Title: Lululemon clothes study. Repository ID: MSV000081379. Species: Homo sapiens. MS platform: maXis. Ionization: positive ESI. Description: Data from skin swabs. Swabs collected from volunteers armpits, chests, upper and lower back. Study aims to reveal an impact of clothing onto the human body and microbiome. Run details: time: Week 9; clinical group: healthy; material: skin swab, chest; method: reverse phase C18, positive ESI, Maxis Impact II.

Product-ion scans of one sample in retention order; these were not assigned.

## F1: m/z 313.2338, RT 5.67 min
[313.2334,100]
[268.2625,39]
[294.2105,39]
[293.1675,32]
[106.0381,26]
[112.0791,23]
[149.0596,23]
[95.0805,22]
[182.1279,22]
[241.0930,22]
[228.1453,21]
[140.1118,20]
[297.2357,20]
[161.0924,18]
[153.1302,18]
[155.1031,18]
[311.2263,18]
[155.1552,17]
[161.1278,17]
[305.6758,17]
[129.0932,16]
[133.0649,16]

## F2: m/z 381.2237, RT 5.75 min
[381.2239,100]
[90.0541,16]
[379.2411,16]
[345.7010,13]
[265.1891,12]
[209.1045,11]
[193.1172,10]
[304.1876,10]
[336.1884,10]
[363.2281,10]
[121.1002,9]
[263.1985,9]
[147.1039,8]
[200.0584,8]
[312.1442,8]
[208.0317,8]
[325.0935,8]
[361.2533,7]
[379.3205,7]
[175.1125,7]
[288.2443,7]
[364.2611,7]

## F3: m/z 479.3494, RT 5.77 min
[296.2936,100]
[479.3491,59]
[477.2935,30]
[293.1712,25]
[184.1413,21]
[307.2240,21]
[235.1409,20]
[169.0831,19]
[460.3180,19]
[289.2122,19]
[414.2365,19]
[296.2550,18]
[313.2219,18]
[391.1678,18]
[446.3158,18]
[80.0216,18]
[115.0802,18]
[207.1423,17]
[209.1144,17]
[243.0888,17]
[123.0785,16]
[352.7123,16]

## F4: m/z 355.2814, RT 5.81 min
[263.2393,100]
[183.1077,77]
[237.0749,74]
[245.2253,72]
[279.2278,70]
[135.0966,68]
[82.9445,66]
[291.2173,66]
[123.0807,64]
[331.1939,64]
[94.0813,62]
[353.2662,62]
[302.6961,60]
[353.2345,60]
[159.1171,57]
[233.2210,57]
[109.0555,55]
[99.0813,53]
[145.1036,53]
[311.2021,53]
[355.2772,53]
[171.1142,51]

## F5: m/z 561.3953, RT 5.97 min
[543.3901,100]
[227.1273,88]
[245.1377,87]
[559.3265,81]
[355.2844,62]
[525.3704,59]
[93.0718,58]
[508.3805,54]
[303.1547,53]
[373.2960,53]
[281.1411,51]
[526.3827,50]
[123.0807,49]
[256.2343,47]
[504.3026,47]
[216.1023,45]
[309.2063,45]
[329.2266,45]
[279.1445,44]
[460.2647,44]
[464.3282,44]
[543.3434,44]

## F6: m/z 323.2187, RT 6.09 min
[323.2207,100]
[107.0847,8]
[213.0396,7]
[261.2253,6]
[266.1504,6]
[125.0951,6]
[287.1504,5]
[321.2062,5]
[289.2532,5]
[261.2607,5]
[95.0846,4]
[285.1695,4]
[316.1651,4]
[307.8705,4]
[304.2159,4]
[265.2220,4]
[307.1929,3]
[321.2417,3]
[231.1366,3]
[271.2067,3]
[319.7588,2]
[321.7025,2]

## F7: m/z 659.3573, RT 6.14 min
[365.1378,100]
[366.1395,28]
[95.0883,15]
[454.3533,14]
[469.3304,11]
[317.2097,10]
[451.3412,10]
[467.3225,10]
[263.1757,9]
[319.2277,9]
[366.0896,9]
[227.1118,9]
[623.4136,8]
[270.1544,8]
[308.2298,8]
[367.1424,8]
[399.3153,7]
[514.9932,7]
[657.3976,7]
[243.1583,7]
[163.0878,7]
[253.2020,7]

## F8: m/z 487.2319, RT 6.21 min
[487.2294,100]
[407.3362,37]
[247.1261,11]
[89.0621,10]
[133.0856,10]
[159.1195,10]
[221.1373,10]
[485.3651,10]
[375.2550,10]
[95.0843,9]
[125.0949,9]
[217.1222,9]
[349.2275,9]
[407.2740,9]
[149.1300,9]
[349.2610,9]
[407.1815,9]
[229.1844,9]
[245.0237,9]
[291.1967,9]
[408.3440,9]
[453.3564,9]

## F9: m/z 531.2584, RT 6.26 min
[531.2569,100]
[413.2608,19]
[529.3475,18]
[427.2966,17]
[267.1971,17]
[133.0833,14]
[183.0977,13]
[301.1372,12]
[451.3593,12]
[161.0900,12]
[355.2337,12]
[493.3078,12]
[528.3383,11]
[189.1087,11]
[372.2673,11]
[431.9145,11]
[329.2972,11]
[479.3381,11]
[149.0157,10]
[171.0906,10]
[177.0971,10]
[257.2393,10]

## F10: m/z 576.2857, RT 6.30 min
[576.2863,100]
[455.3320,64]
[495.3875,58]
[574.3475,41]
[573.8400,39]
[573.3442,36]
[495.3349,32]
[574.4057,29]
[456.3344,27]
[165.1316,24]
[123.0423,23]
[297.2295,22]
[560.3016,21]
[213.1238,20]
[133.0871,19]
[559.3829,19]
[573.7979,19]
[280.1205,18]
[377.2139,18]
[573.4032,18]
[228.1458,17]
[321.2453,17]

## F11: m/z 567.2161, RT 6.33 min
[567.2209,100]
[347.1129,25]
[511.3397,20]
[445.1800,19]
[305.2620,18]
[489.3223,17]
[163.1084,17]
[301.1839,17]
[143.1194,17]
[446.1797,17]
[257.2396,15]
[221.1494,15]
[225.1805,15]
[227.1661,15]
[177.1111,14]
[229.1515,14]
[323.2543,14]
[389.1933,14]
[343.2434,14]
[377.3492,14]
[405.1912,14]
[447.1873,14]

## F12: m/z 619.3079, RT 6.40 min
[619.3085,100]
[319.2281,18]
[499.3671,18]
[265.1008,17]
[616.3510,15]
[617.4191,14]
[539.4154,14]
[467.2073,12]
[254.1915,12]
[262.1493,11]
[277.1017,11]
[365.2345,11]
[137.0525,10]
[508.9729,10]
[229.1963,10]
[91.0767,10]
[540.4084,10]
[252.0497,9]
[309.1184,9]
[135.0872,9]
[166.1231,9]
[238.1336,9]

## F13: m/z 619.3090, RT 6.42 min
[619.3100,100]
[319.2237,53]
[177.1106,29]
[617.4310,24]
[499.3645,18]
[249.1182,16]
[175.0914,15]
[291.0779,14]
[371.2347,14]
[431.2776,14]
[612.3880,14]
[617.3604,13]
[113.1337,13]
[466.2657,13]
[391.1560,12]
[133.0871,11]
[243.1291,11]
[287.1432,11]
[441.2688,11]
[610.8710,11]
[617.4125,11]
[443.1911,10]

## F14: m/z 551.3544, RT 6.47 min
[551.3530,100]
[451.3585,16]
[133.0869,16]
[545.3610,14]
[412.2530,12]
[177.1138,11]
[543.3963,11]
[450.7863,10]
[539.3167,10]
[215.1051,9]
[97.1010,9]
[188.1022,9]
[257.2492,9]
[223.1319,9]
[89.0579,9]
[141.1652,9]
[191.0747,9]
[209.1246,9]
[210.1136,9]
[265.1514,9]
[335.7540,9]
[542.7863,9]

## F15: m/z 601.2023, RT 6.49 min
[601.2018,100]
[227.1994,46]
[381.0936,24]
[598.4046,18]
[228.2097,12]
[283.2619,12]
[382.0952,11]
[381.0655,11]
[598.3571,11]
[517.3776,10]
[203.1830,10]
[316.1976,9]
[406.2737,9]
[328.1562,9]
[261.0445,9]
[333.1862,9]
[109.0991,8]
[167.1103,8]
[221.1373,8]
[233.0752,8]
[302.1659,8]
[175.1493,8]

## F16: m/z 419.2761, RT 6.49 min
[419.2787,100]
[205.0922,27]
[227.1268,26]
[139.0766,24]
[163.0777,24]
[292.2817,24]
[133.0810,21]
[227.0398,21]
[403.2808,20]
[385.1527,19]
[403.3448,18]
[285.2059,18]
[294.1880,18]
[327.1396,18]
[183.1156,17]
[235.9384,17]
[283.2519,17]
[321.1234,17]
[417.2653,17]
[179.1089,16]
[201.1386,16]
[245.0018,16]

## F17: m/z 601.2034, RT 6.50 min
[601.2040,100]
[479.1634,15]
[227.2006,11]
[415.2565,11]
[381.0953,8]
[233.0785,8]
[234.0731,8]
[480.1642,7]
[149.0570,6]
[177.1156,6]
[195.1065,6]
[243.1786,6]
[380.1547,6]
[599.3792,6]
[105.0377,5]
[299.1479,5]
[413.1999,5]
[415.6519,5]
[442.2437,5]
[581.3925,5]
[299.1720,5]
[410.3058,5]

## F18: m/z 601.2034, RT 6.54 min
[601.2054,100]
[125.0949,55]
[393.1672,47]
[415.2457,46]
[381.0945,39]
[440.2778,36]
[169.0959,35]
[169.1244,33]
[279.1877,32]
[131.0830,31]
[234.0804,31]
[447.7388,31]
[505.3138,31]
[121.0739,30]
[177.0866,30]
[297.2635,30]
[302.1903,30]
[399.3434,30]
[441.2520,30]
[109.1012,29]
[448.2910,29]
[589.2123,29]

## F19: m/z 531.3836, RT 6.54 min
[531.3834,100]
[529.3470,24]
[233.0749,20]
[165.0470,14]
[413.2633,14]
[244.1331,12]
[299.2342,12]
[144.1145,12]
[331.2263,12]
[417.2371,11]
[173.0918,11]
[257.2298,11]
[347.2171,10]
[355.3464,10]
[414.2647,10]
[195.1010,10]
[217.1340,10]
[227.1960,10]
[245.1391,10]
[273.0164,10]
[397.2648,10]
[425.1619,10]

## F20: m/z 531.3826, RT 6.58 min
[531.3844,100]
[95.0844,16]
[529.3611,16]
[495.3796,15]
[415.2782,14]
[128.0815,12]
[177.1041,11]
[159.1269,11]
[515.3364,11]
[233.1537,11]
[222.0858,10]
[289.1237,10]
[108.0594,10]
[165.0186,10]
[245.1919,9]
[127.1524,9]
[179.1248,9]
[211.1684,9]
[166.0897,8]
[396.2528,8]
[201.1554,8]
[125.0591,8]

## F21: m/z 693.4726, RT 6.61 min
[693.4742,100]
[253.2160,9]
[103.0772,8]
[691.3519,7]
[690.4642,6]
[615.4359,5]
[84.0507,5]
[89.0694,5]
[485.3396,5]
[674.5030,5]
[689.5488,5]
[205.1432,4]
[325.1970,4]
[379.2461,4]
[478.3219,4]
[689.5144,4]
[691.4164,4]
[191.1074,4]
[205.1090,4]
[280.1596,4]
[167.1409,4]
[285.2223,4]

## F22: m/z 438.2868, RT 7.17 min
[438.2875,100]
[329.6863,13]
[133.0865,12]
[89.0572,12]
[188.1023,11]
[427.2963,11]
[283.1695,9]
[85.1039,9]
[381.2933,7]
[428.8118,7]
[90.0628,7]
[262.7075,7]
[144.0810,6]
[269.2093,6]
[99.1169,6]
[103.0764,6]
[371.2386,6]
[377.2012,6]
[167.0948,6]
[210.1136,6]
[221.1437,6]
[232.1321,6]

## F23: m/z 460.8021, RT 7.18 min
[255.2321,100]
[460.7987,33]
[147.1004,29]
[458.3538,25]
[458.8130,25]
[193.1282,24]
[445.1676,24]
[138.1388,22]
[95.0883,20]
[262.1236,20]
[129.1498,20]
[149.1300,20]
[314.1175,20]
[351.1989,20]
[459.2524,20]
[221.1419,19]
[256.2325,19]
[306.1461,19]
[440.2358,19]
[111.1177,18]
[145.0819,18]
[227.1809,18]

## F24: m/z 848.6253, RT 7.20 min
[848.6277,100]
[515.2583,88]
[191.1049,38]
[787.5740,33]
[344.1956,32]
[131.0716,27]
[254.9638,27]
[559.4150,27]
[807.9979,27]
[318.1115,26]
[516.2624,26]
[695.9814,26]
[172.1132,26]
[177.1115,26]
[508.7216,26]
[572.3811,26]
[616.3216,26]
[127.1547,25]
[241.2539,25]
[752.3265,25]
[765.5137,25]
[832.5823,25]

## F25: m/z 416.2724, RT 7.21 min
[416.2711,100]
[133.0886,36]
[413.7727,26]
[185.1315,25]
[405.2990,22]
[190.0767,22]
[325.1293,21]
[414.3234,21]
[413.3693,19]
[107.0722,19]
[99.0475,18]
[340.2867,17]
[207.0591,15]
[255.2246,15]
[161.0975,14]
[395.1914,14]
[222.1394,13]
[295.2068,13]
[313.2040,12]
[330.1868,12]
[331.2153,12]
[370.2643,12]

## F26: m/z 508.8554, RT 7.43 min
[133.0860,100]
[89.0603,93]
[500.8488,93]
[188.1012,89]
[269.2245,82]
[500.3461,77]
[397.2535,67]
[283.2575,64]
[131.0650,62]
[508.8553,61]
[221.1081,59]
[283.1787,59]
[457.3264,59]
[289.1601,56]
[350.1890,56]
[141.1560,51]
[397.1861,51]
[85.1096,49]
[103.0736,49]
[284.2790,49]
[299.2916,49]
[438.2375,49]

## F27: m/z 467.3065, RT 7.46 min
[467.3083,100]
[89.0610,19]
[465.3268,19]
[351.1974,18]
[456.8248,16]
[221.1413,14]
[133.0867,12]
[456.3161,11]
[457.3127,10]
[199.1243,10]
[210.1200,9]
[253.1608,9]
[144.0778,9]
[166.0873,9]
[218.1005,9]
[177.1107,8]
[155.1801,8]
[351.7039,8]
[437.2351,8]
[464.2808,8]
[113.1337,7]
[141.1605,7]

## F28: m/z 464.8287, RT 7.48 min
[89.0590,100]
[351.1975,97]
[383.3188,81]
[162.9150,73]
[177.1117,65]
[210.1170,61]
[188.1023,60]
[269.2486,60]
[464.8273,56]
[133.0892,55]
[169.1866,55]
[351.7031,55]
[421.7564,52]
[232.1266,48]
[335.1923,48]
[276.1547,47]
[125.1439,45]
[217.0988,45]
[300.8140,44]
[448.2404,42]
[449.3607,40]
[421.3639,39]

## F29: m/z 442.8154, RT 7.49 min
[329.1825,100]
[89.0594,73]
[133.0885,71]
[441.2259,71]
[434.8059,58]
[221.1365,57]
[177.1095,53]
[189.1033,51]
[232.1182,51]
[243.1508,47]
[434.3087,43]
[437.2397,42]
[99.1169,41]
[188.1046,40]
[390.2820,40]
[255.1452,37]
[283.1213,37]
[175.1034,36]
[144.0762,35]
[156.1815,35]
[161.1153,35]
[97.0971,34]

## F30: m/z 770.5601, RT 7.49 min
[770.5607,100]
[281.2480,67]
[282.2518,16]
[738.4516,7]
[133.0872,7]
[177.1075,7]
[351.2364,7]
[573.7114,7]
[95.0842,7]
[167.8500,7]
[176.1497,7]
[191.1436,7]
[297.1827,6]
[766.9763,6]
[148.1080,6]
[213.1789,6]
[412.2567,6]
[89.0640,6]
[219.2140,6]
[245.2233,6]
[325.2838,6]
[409.3465,6]
